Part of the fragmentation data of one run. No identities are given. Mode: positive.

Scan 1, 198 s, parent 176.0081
76.9934:0.049
78.9863:0.036
86.0041:0.396
87.0006:0.090
95.0086:1.000
96.0009:0.213
97.9954:0.065
98.0238:0.059
100.9792:0.040
104.0162:0.615
107.0029:0.185
107.9859:0.045
109.9865:0.034
116.0046:0.149
125.0087:0.112
146.0045:0.091
146.1086:0.021

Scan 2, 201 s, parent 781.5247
93.0698:0.050
105.0694:0.048
107.0892:0.101
109.0589:0.064
109.1009:0.995
110.1031:0.131
123.1153:0.090
127.1111:1.000
128.1125:0.049
133.1003:0.450
151.1113:0.509
152.1161:0.070
169.1227:0.204
186.9905:0.048
187.1325:0.543
205.1419:0.288
373.2606:0.625
374.2687:0.070

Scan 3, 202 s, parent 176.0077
72.9890:0.030
76.9979:0.154
77.9878:0.091
86.0032:0.407
86.0256:0.038
95.0083:1.000
96.0132:0.023
97.9947:0.035
104.0120:0.148
105.0154:0.099
106.9867:0.025
107.0032:0.056
116.0075:0.208
117.0022:0.029
125.0092:0.055
126.0054:0.028
136.9465:0.023
146.0106:0.076

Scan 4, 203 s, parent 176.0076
76.9560:0.052
76.9973:0.226
77.9859:0.043
86.0035:0.555
86.9713:0.033
86.9941:0.176
87.9273:0.025
95.0089:1.000
95.9984:0.091
99.0033:0.048
104.0135:0.403
109.9870:0.070
116.0028:0.410
116.9985:0.038
117.9999:0.036
118.9484:0.030
146.0055:0.064

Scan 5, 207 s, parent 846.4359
107.0841:0.114
111.0428:0.029
119.0849:1.000
120.0881:0.063
129.0546:0.070
135.0803:0.441
136.0840:0.051
147.0660:0.038
281.1379:0.139
282.1399:0.027
295.1182:0.023
415.2124:0.804
416.2141:0.147
432.2407:0.030

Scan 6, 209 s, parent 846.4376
71.0421:0.094
81.0327:0.084
87.0435:0.105
95.0485:0.129
107.0841:0.235
119.0845:1.000
133.0647:0.093
135.0811:0.636
147.0619:0.104
225.0998:0.119
231.0966:0.072
240.7875:0.098
246.9049:0.082
251.1295:0.118
359.9287:0.076
415.2105:0.625
416.2109:0.174
715.1760:0.079

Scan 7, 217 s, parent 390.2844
81.0337:0.129
81.0693:0.409
85.0646:0.084
93.0702:0.087
95.0485:0.132
95.0820:0.095
99.0417:0.213
105.0686:0.157
107.0846:0.193
109.1006:1.000
123.1154:0.243
127.1123:0.214
133.1028:0.212
151.1082:0.268
169.1226:0.662
170.1224:0.105
204.1662:0.080
205.1915:0.079

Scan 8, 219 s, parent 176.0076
76.9993:0.075
86.0032:0.598
86.9928:0.128
93.9832:0.042
94.9743:0.062
95.0089:1.000
96.0015:0.092
96.9967:0.046
99.0053:0.042
104.0168:0.314
105.0123:0.054
107.9848:0.044
109.0940:0.048
116.0049:0.443
117.0036:0.066
125.0087:0.089
137.0022:0.049
146.0057:0.110

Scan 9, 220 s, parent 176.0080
72.9914:0.025
76.9950:0.065
77.9911:0.040
78.0109:0.027
86.0034:0.373
86.9919:0.173
87.9905:0.028
95.0088:1.000
96.0030:0.061
104.0132:0.228
116.0061:0.264
125.0092:0.023
146.0066:0.049

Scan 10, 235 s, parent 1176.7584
209.1140:0.040
227.1254:0.060
395.2386:0.098
413.2517:0.115
414.2526:0.021
599.3772:1.000
600.3816:0.292
601.3832:0.057

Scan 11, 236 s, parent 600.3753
109.0996:0.059
121.0130:0.037
127.1183:0.076
135.1186:0.056
209.1134:0.035
227.0816:0.070
227.1275:0.405
228.1255:0.038
287.1213:0.031
332.2456:0.055
395.2451:0.128
396.2415:0.037
402.2524:0.052
413.2514:0.263
414.2356:0.042
592.7322:0.026
597.8323:0.051
600.3826:1.000

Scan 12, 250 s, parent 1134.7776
109.0998:0.195
113.0583:0.040
123.1160:0.373
124.1193:0.057
127.1109:0.302
133.1013:0.098
151.1117:0.261
152.1177:0.054
169.1225:1.000
170.1264:0.087
187.1327:0.096
205.1394:0.045
355.2500:0.171
523.3590:0.067
541.3744:0.375
542.3835:0.107
543.2910:0.145
559.3849:0.075

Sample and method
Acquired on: Maxis II HD Bruker q-TOF
Material: 2-hydroxy-2-(2-methoxy-2-oxoethyl)butanedioic acid
Run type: standard
Title: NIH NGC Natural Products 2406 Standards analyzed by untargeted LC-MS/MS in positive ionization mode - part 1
